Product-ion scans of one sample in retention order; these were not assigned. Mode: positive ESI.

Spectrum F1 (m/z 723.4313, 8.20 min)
top [over 70%] at m/z 373.211.
mid [10 to 30%] at m/z 374.211, 184.074.
low [up to 10%] at m/z 666.486, 542.493, 185.074, 146.980, 394.297, 543.480, 279.268.

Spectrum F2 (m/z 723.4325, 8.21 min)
top [over 70%] at m/z 373.209.
high [30 to 70%] at m/z 184.075.
mid [10 to 30%] at m/z 374.212, 666.488, 542.492.
low [up to 10%] at m/z 398.259, 135.118, 307.175, 164.011, 667.489.

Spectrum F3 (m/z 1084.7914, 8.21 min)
top [over 70%] at m/z 756.553.
high [30 to 70%] at m/z 757.546.
mid [10 to 30%] at m/z 758.546.
low [up to 10%] at m/z 698.495, 146.980, 269.140, 752.546, 899.561.

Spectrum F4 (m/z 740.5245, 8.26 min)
top [over 70%] at m/z 184.073.
mid [10 to 30%] at m/z 599.511, 313.270, 600.505, 380.282.
low [up to 10%] at m/z 133.085, 148.108, 255.120, 358.184, 601.504.

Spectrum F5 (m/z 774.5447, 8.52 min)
top [over 70%] at m/z 184.073.
mid [10 to 30%] at m/z 146.981, 595.466, 719.457, 573.481, 133.086, 385.273.
low [up to 10%] at m/z 185.072, 89.061, 217.143.

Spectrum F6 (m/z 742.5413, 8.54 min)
top [over 70%] at m/z 184.072.
high [30 to 70%] at m/z 601.515.
mid [10 to 30%] at m/z 599.502, 602.509, 185.075, 313.275.
low [up to 10%] at m/z 600.501, 603.517, 535.507, 740.561.

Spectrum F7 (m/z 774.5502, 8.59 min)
top [over 70%] at m/z 184.073.
mid [10 to 30%] at m/z 146.983, 185.076, 385.270, 719.468.
low [up to 10%] at m/z 595.463, 631.509, 386.273, 162.106, 147.101.

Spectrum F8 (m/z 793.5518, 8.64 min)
top [over 70%] at m/z 184.073.
mid [10 to 30%] at m/z 605.557, 651.535.
low [up to 10%] at m/z 607.471, 185.068, 164.006, 146.979, 103.076, 186.073, 606.553.

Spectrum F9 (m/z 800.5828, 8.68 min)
top [over 70%] at m/z 184.072.
mid [10 to 30%] at m/z 133.088, 621.477, 146.982.
low [up to 10%] at m/z 745.474, 599.489, 191.120, 125.001, 251.188, 387.758.

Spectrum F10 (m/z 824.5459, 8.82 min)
top [over 70%] at m/z 645.487, 769.477, 146.981.
high [30 to 70%] at m/z 184.071.
mid [10 to 30%] at m/z 623.507, 133.084, 770.484, 646.493, 86.097, 164.992.

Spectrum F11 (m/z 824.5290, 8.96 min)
top [over 70%] at m/z 645.482.
high [30 to 70%] at m/z 769.478, 146.981.
mid [10 to 30%] at m/z 184.071, 623.503, 646.490.
low [up to 10%] at m/z 770.477, 133.087, 756.538, 513.229.

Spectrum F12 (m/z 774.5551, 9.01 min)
top [over 70%] at m/z 184.073.
mid [10 to 30%] at m/z 146.983, 595.465, 147.104, 177.109.
low [up to 10%] at m/z 131.109, 772.589, 203.159, 185.076, 125.003.

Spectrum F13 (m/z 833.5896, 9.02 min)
top [over 70%] at m/z 184.072.
mid [10 to 30%] at m/z 146.981, 649.519, 830.567, 646.488, 773.510.
low [up to 10%] at m/z 833.578, 770.483, 185.079, 771.483.

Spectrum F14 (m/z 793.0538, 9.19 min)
top [over 70%] at m/z 184.072.
mid [10 to 30%] at m/z 605.546, 790.555, 147.102, 205.142, 133.083, 651.531, 790.612, 177.113, 160.142.

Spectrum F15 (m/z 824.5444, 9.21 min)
top [over 70%] at m/z 645.482, 769.476.
high [30 to 70%] at m/z 146.983, 184.072.
mid [10 to 30%] at m/z 623.505, 646.484, 185.073, 756.543, 191.128.
low [up to 10%] at m/z 147.103.

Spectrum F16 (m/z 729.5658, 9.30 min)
top [over 70%] at m/z 184.072.
mid [10 to 30%] at m/z 339.287, 365.304, 390.268.
low [up to 10%] at m/z 340.291, 143.105, 726.531, 279.265, 161.125, 86.095.

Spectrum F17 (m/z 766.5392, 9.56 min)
top [over 70%] at m/z 184.072.
mid [10 to 30%] at m/z 627.529, 625.508, 623.491.
low [up to 10%] at m/z 393.295, 624.506, 164.007, 721.475, 185.071, 146.979.

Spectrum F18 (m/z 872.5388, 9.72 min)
top [over 70%] at m/z 804.551.
high [30 to 70%] at m/z 805.557, 745.475.
mid [10 to 30%] at m/z 621.488, 806.543, 746.482, 191.130.
low [up to 10%] at m/z 745.432, 184.070, 133.089.

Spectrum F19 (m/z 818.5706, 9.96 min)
top [over 70%] at m/z 184.074.
mid [10 to 30%] at m/z 804.556, 814.511, 816.542, 815.697.
low [up to 10%] at m/z 147.099, 205.145, 674.514, 185.080, 815.540.

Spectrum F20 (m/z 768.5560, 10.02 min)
top [over 70%] at m/z 184.072.
mid [10 to 30%] at m/z 177.114, 628.527.
low [up to 10%] at m/z 164.009, 191.123, 205.141, 394.169, 185.078, 339.278, 627.536.

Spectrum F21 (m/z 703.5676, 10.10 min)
top [over 70%] at m/z 184.073.
mid [10 to 30%] at m/z 226.951, 339.284, 185.075.
low [up to 10%] at m/z 364.283, 701.554, 365.264, 123.043, 405.247, 357.083.

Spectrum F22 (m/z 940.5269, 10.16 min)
top [over 70%] at m/z 804.543.
high [30 to 70%] at m/z 805.549.
mid [10 to 30%] at m/z 806.574, 745.464, 621.480.
low [up to 10%] at m/z 336.209, 746.471, 622.485, 148.048, 807.560.

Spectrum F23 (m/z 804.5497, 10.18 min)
top [over 70%] at m/z 184.072, 621.483, 745.473, 804.546.
high [30 to 70%] at m/z 146.982, 622.484, 746.475.
mid [10 to 30%] at m/z 599.499, 86.097, 747.483.

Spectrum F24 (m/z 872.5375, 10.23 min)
top [over 70%] at m/z 804.550.
high [30 to 70%] at m/z 805.556, 745.482.
mid [10 to 30%] at m/z 621.475, 146.983, 806.553, 746.481, 622.490, 226.946, 86.097.

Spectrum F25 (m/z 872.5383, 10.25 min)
top [over 70%] at m/z 804.547.
high [30 to 70%] at m/z 805.550, 621.484, 745.470.
mid [10 to 30%] at m/z 746.485, 146.980, 806.552, 622.487.
low [up to 10%] at m/z 808.567, 226.948.

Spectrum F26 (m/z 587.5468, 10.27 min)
top [over 70%] at m/z 587.539.
mid [10 to 30%] at m/z 244.981.
low [up to 10%] at m/z 135.001, 323.145, 347.207, 283.291, 285.282, 247.203, 216.914, 164.920.

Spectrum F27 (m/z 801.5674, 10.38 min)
top [over 70%] at m/z 745.479.
high [30 to 70%] at m/z 621.476, 746.483, 226.949.
mid [10 to 30%] at m/z 89.062, 186.124, 331.233, 621.427, 206.141, 184.070.

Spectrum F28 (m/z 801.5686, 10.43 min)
top [over 70%] at m/z 745.482.
mid [10 to 30%] at m/z 621.490, 184.077, 746.478, 226.955, 191.128, 622.487, 311.140, 270.972.
low [up to 10%] at m/z 664.256.

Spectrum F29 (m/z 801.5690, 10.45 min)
top [over 70%] at m/z 745.477.
high [30 to 70%] at m/z 746.492.
mid [10 to 30%] at m/z 621.476, 528.869, 219.102, 798.554, 374.220, 159.141, 295.151, 355.167.

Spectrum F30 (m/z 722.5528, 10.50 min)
top [over 70%] at m/z 722.554.
high [30 to 70%] at m/z 135.002.
mid [10 to 30%] at m/z 244.979, 226.949, 123.042, 279.269, 200.950, 184.070, 120.967, 148.997.

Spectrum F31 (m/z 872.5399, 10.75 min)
top [over 70%] at m/z 804.555.
high [30 to 70%] at m/z 805.561.
mid [10 to 30%] at m/z 621.486, 745.487, 146.981, 622.482, 806.566, 747.478, 746.485.
low [up to 10%] at m/z 270.979.

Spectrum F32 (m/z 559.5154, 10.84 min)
top [over 70%] at m/z 559.508.
mid [10 to 30%] at m/z 181.082.
low [up to 10%] at m/z 135.002, 193.082, 143.110, 137.058, 236.109, 557.450, 207.062, 513.430.

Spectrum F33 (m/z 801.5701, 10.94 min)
top [over 70%] at m/z 745.485.
high [30 to 70%] at m/z 244.167, 621.470, 460.871, 746.481.
mid [10 to 30%] at m/z 226.946, 341.142, 123.038, 268.139, 215.093.

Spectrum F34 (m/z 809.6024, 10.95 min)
top [over 70%] at m/z 184.072.
mid [10 to 30%] at m/z 622.477, 146.979.
low [up to 10%] at m/z 185.079, 135.003, 623.479, 806.554, 226.943, 805.557, 251.118.

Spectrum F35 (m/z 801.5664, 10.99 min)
top [over 70%] at m/z 745.471.
mid [10 to 30%] at m/z 226.944, 621.469, 233.172, 270.981, 117.091, 737.509, 397.184, 430.913, 157.121.

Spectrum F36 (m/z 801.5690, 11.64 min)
top [over 70%] at m/z 745.466.
high [30 to 70%] at m/z 226.948, 175.125, 184.069, 186.126, 798.714, 799.396, 795.529.
mid [10 to 30%] at m/z 505.345, 474.348.

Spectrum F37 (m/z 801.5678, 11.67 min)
top [over 70%] at m/z 745.470.
high [30 to 70%] at m/z 226.954, 362.920, 135.003, 157.124, 101.102.
mid [10 to 30%] at m/z 438.295, 441.200, 621.473, 351.164.

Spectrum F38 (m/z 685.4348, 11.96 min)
top [over 70%] at m/z 685.431.
low [up to 10%] at m/z 226.949, 193.083, 197.081, 132.985, 497.272, 411.213, 237.103, 665.461, 135.002.

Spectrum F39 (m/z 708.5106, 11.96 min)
top [over 70%] at m/z 607.388, 551.325, 495.264, 663.448.
high [30 to 70%] at m/z 608.395, 552.331.
mid [10 to 30%] at m/z 496.266, 664.449, 609.393, 439.190.

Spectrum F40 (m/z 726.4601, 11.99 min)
top [over 70%] at m/z 685.430.
high [30 to 70%] at m/z 686.434.
mid [10 to 30%] at m/z 687.438.
low [up to 10%] at m/z 688.438.

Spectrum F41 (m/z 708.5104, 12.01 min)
top [over 70%] at m/z 551.325, 607.387.
high [30 to 70%] at m/z 663.446, 495.261, 608.391.
mid [10 to 30%] at m/z 552.328, 664.452, 496.263.
low [up to 10%] at m/z 665.453, 439.199.

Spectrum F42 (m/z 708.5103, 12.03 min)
top [over 70%] at m/z 551.325, 607.388, 495.262.
high [30 to 70%] at m/z 663.453, 608.389, 552.327, 664.451.
mid [10 to 30%] at m/z 496.269, 665.463, 553.326.

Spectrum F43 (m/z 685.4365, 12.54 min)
top [over 70%] at m/z 685.431.
mid [10 to 30%] at m/z 615.483, 226.954.
low [up to 10%] at m/z 194.082, 237.106, 281.137, 275.036, 422.183, 247.125, 279.111.

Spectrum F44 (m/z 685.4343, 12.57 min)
top [over 70%] at m/z 685.430.
low [up to 10%] at m/z 223.088, 135.005, 615.476, 226.962, 683.576, 224.112, 235.113, 273.061, 293.143.

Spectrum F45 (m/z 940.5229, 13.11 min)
top [over 70%] at m/z 804.557.
high [30 to 70%] at m/z 805.554.
mid [10 to 30%] at m/z 746.486, 745.483, 745.448, 621.486, 622.495, 270.973.
low [up to 10%] at m/z 872.533, 226.948.

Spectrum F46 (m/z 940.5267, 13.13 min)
top [over 70%] at m/z 804.553.
mid [10 to 30%] at m/z 805.553, 745.472, 146.985, 621.479.
low [up to 10%] at m/z 806.558, 746.484, 806.595, 599.493, 804.485.

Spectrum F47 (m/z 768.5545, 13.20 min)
top [over 70%] at m/z 184.073.
mid [10 to 30%] at m/z 627.526, 625.520, 146.981, 226.953, 626.525.
low [up to 10%] at m/z 164.008, 628.542, 339.290, 145.999.

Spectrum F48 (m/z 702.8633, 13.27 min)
top [over 70%] at m/z 226.950.
mid [10 to 30%] at m/z 184.072, 362.923, 430.914.
low [up to 10%] at m/z 158.964, 227.955, 294.934, 216.922, 362.879.

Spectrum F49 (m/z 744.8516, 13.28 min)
top [over 70%] at m/z 200.949.
high [30 to 70%] at m/z 336.924, 226.948.
mid [10 to 30%] at m/z 158.964, 184.069, 472.898.
low [up to 10%] at m/z 404.905, 202.957, 430.913, 362.929.

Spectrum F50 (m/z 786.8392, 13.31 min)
top [over 70%] at m/z 184.074.
mid [10 to 30%] at m/z 226.950, 185.075, 378.913, 146.982, 200.953.
low [up to 10%] at m/z 310.924, 783.568, 600.492, 174.954.

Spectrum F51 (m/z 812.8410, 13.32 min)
top [over 70%] at m/z 184.072.
mid [10 to 30%] at m/z 226.948, 200.956, 472.908, 809.589, 336.922.
low [up to 10%] at m/z 404.911, 810.489, 810.598, 540.888.

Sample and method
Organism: Mus musculus
MS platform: maXis 4G
Sample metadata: extract: methanol-water (7:3); treatment: glycocholic acid gavage; material: liver
Project: Bile acids gavage experiment
